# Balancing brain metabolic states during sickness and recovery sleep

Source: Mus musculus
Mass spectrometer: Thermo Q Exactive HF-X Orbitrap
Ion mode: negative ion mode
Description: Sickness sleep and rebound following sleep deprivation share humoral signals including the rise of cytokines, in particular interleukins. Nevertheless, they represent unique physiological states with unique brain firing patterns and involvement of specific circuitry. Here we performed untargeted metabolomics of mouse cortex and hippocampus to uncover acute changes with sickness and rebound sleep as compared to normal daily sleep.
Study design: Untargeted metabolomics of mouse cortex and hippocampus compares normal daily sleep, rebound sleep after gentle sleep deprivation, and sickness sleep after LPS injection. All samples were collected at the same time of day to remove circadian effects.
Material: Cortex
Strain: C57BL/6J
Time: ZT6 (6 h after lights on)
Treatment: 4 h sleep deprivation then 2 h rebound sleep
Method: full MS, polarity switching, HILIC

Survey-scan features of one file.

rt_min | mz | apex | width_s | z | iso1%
8.76 | 131.0590 | 2.5e6 | 9 | - | -
8.76 | 86.5157 | 2.2e6 | 9 | - | -
8.76 | 608.1949 | 1.5e6 | 7 | 1 | 20
8.76 | 477.1251 | 1.5e6 | 8 | 1 | 18
8.76 | 134.0470 | 1.1e6 | 4 | - | -
8.76 | 96.0202 | 1.1e6 | 8 | - | -
8.76 | 92.0474 | 7.5e5 | 8 | - | -
8.76 | 654.3403 | 7.4e5 | 7 | 1 | 19
8.76 | 283.1135 | 6.2e5 | 10 | - | -
8.76 | 97.0280 | 4.8e5 | 8 | - | -
8.76 | 116.9284 | 4.2e5 | 7 | - | -
8.76 | 86.7657 | 3.3e5 | 9 | - | -
8.76 | 785.4099 | 3.3e5 | 4 | - | -
8.78 | 96.9695 | 2.0e6 | 10 | - | -
8.78 | 331.5550 | 1.9e6 | 9 | 2 | 27
8.78 | 739.2650 | 5.9e5 | 8 | - | -
8.78 | 211.0012 | 3.0e5 | 7 | - | -
8.80 | 101.0606 | 3.9e6 | 13 | - | -
8.80 | 664.1183 | 2.3e6 | 9 | 1 | 26
8.80 | 88.0472 | 2.3e6 | 7 | - | -
8.80 | 88.0422 | 1.6e6 | 4 | - | -
8.80 | 346.1092 | 1.2e6 | 11 | - | -
8.80 | 249.0549 | 5.8e5 | 10 | - | -
8.80 | 346.0070 | 5.8e5 | 10 | 1 | 25
8.80 | 242.0546 | 5.5e5 | 7 | - | -
8.82 | 84.0090 | 1.5e6 | 44 | - | -
8.82 | 253.1305 | 7.8e5 | 9 | - | -
8.82 | 458.0482 | 4.0e5 | 9 | - | -
8.86 | 93.0344 | 4.7e6 | 19 | - | -
8.86 | 157.1232 | 4.7e6 | 8 | - | -
8.86 | 121.0293 | 4.3e6 | 48 | - | -
8.86 | 138.0195 | 3.7e6 | 38 | - | -
8.86 | 129.0920 | 2.5e6 | 49 | - | -
8.86 | 89.0436 | 2.5e6 | 4 | - | -
8.86 | 793.1718 | 7.6e5 | 7 | - | -
8.86 | 126.0307 | 4.9e5 | 32 | - | -
8.86 | 215.1147 | 3.5e5 | 10 | - | -
8.87 | 653.1401 | 2.5e6 | 6 | 1 | 21
8.89 | 73.0294 | 3.0e6 | 23 | - | -
8.89 | 306.1178 | 1.7e6 | 8 | - | -
8.89 | 431.0908 | 1.5e6 | 11 | - | -
8.89 | 143.0460 | 9.3e5 | 4 | - | -
8.89 | 418.0689 | 8.5e5 | 8 | - | -
8.91 | 101.0607 | 4.1e6 | 9 | - | -
8.91 | 302.0993 | 5.0e5 | 10 | - | -
8.93 | 78.9590 | 3.7e6 | 7 | - | -
8.93 | 153.5323 | 2.1e6 | 9 | - | -
8.93 | 102.0559 | 1.4e6 | 19 | - | -
8.93 | 160.0072 | 1.1e6 | 9 | - | -
8.93 | 969.1868 | 1.0e6 | 9 | 1 | 53
8.93 | 260.0886 | 5.3e5 | 9 | - | -
8.93 | 153.0330 | 5.2e5 | 10 | - | -
8.93 | 197.0566 | 4.8e5 | 10 | - | -
8.93 | 99.0450 | 4.4e5 | 13 | - | -
8.93 | 86.9746 | 3.7e5 | 38 | - | -
8.93 | 498.1033 | 3.7e5 | 7 | - | -
8.93 | 179.0460 | 3.7e5 | 9 | - | -
8.93 | 74.0246 | 3.5e5 | 6 | - | -
8.93 | 73.5685 | 3.0e5 | 7 | - | -
8.95 | 613.1605 | 4.4e6 | 9 | 1 | 23
8.95 | 307.0743 | 4.3e6 | 9 | - | -
8.95 | 76.5200 | 4.1e6 | 8 | - | -
8.95 | 76.5207 | 3.5e6 | 9 | - | -
8.95 | 288.0658 | 2.6e6 | 9 | 1 | 15
8.95 | 254.0781 | 2.1e6 | 10 | 1 | 13
8.95 | 228.0989 | 1.7e6 | 9 | - | -
8.95 | 145.0750 | 1.2e6 | 12 | - | -
8.95 | 145.0571 | 1.0e6 | 3 | - | -
8.95 | 135.5406 | 1.0e6 | 10 | - | -
8.95 | 177.0338 | 8.8e5 | 9 | - | -
8.95 | 286.0599 | 7.8e5 | 10 | - | -
8.95 | 76.7708 | 5.0e5 | 9 | - | -
8.95 | 304.5228 | 4.4e5 | 8 | - | -
8.95 | 307.6417 | 4.4e5 | 8 | - | -
8.95 | 167.0437 | 3.9e5 | 8 | - | -
8.95 | 76.7715 | 3.9e5 | 10 | - | -
8.95 | 257.0544 | 3.9e5 | 4 | - | -
8.95 | 246.9051 | 3.0e5 | 23 | - | -
8.95 | 141.0668 | 3.0e5 | 6 | - | -
8.97 | 145.0472 | 2.3e6 | 4 | - | -
8.97 | 218.0668 | 1.4e6 | 8 | - | -
8.97 | 210.0883 | 1.3e6 | 9 | - | -
8.97 | 129.5406 | 9.9e5 | 9 | - | -
8.97 | 388.0583 | 7.3e5 | 7 | - | -
8.97 | 808.1719 | 5.6e5 | 7 | - | -
8.97 | 361.9961 | 4.9e5 | 11 | - | -
8.97 | 408.0112 | 4.6e5 | 8 | - | -
8.97 | 185.0566 | 4.5e5 | 9 | - | -
8.97 | 153.0668 | 3.9e5 | 10 | - | -
8.97 | 281.0449 | 3.4e5 | 9 | - | -
8.97 | 635.1422 | 3.0e5 | 8 | - | -
8.99 | 306.0682 | 4.4e6 | 10 | - | -
8.99 | 219.1752 | 4.3e6 | 79 | - | -
8.99 | 146.0582 | 2.9e6 | 8 | - | -
8.99 | 306.1209 | 2.3e6 | 9 | - | -
8.99 | 121.0406 | 1.6e6 | 12 | - | -
8.99 | 306.0600 | 9.9e5 | 9 | - | -
8.99 | 227.0438 | 6.5e5 | 6 | - | -
8.99 | 109.0406 | 4.6e5 | 12 | - | -
8.99 | 324.0931 | 3.8e5 | 4 | - | -
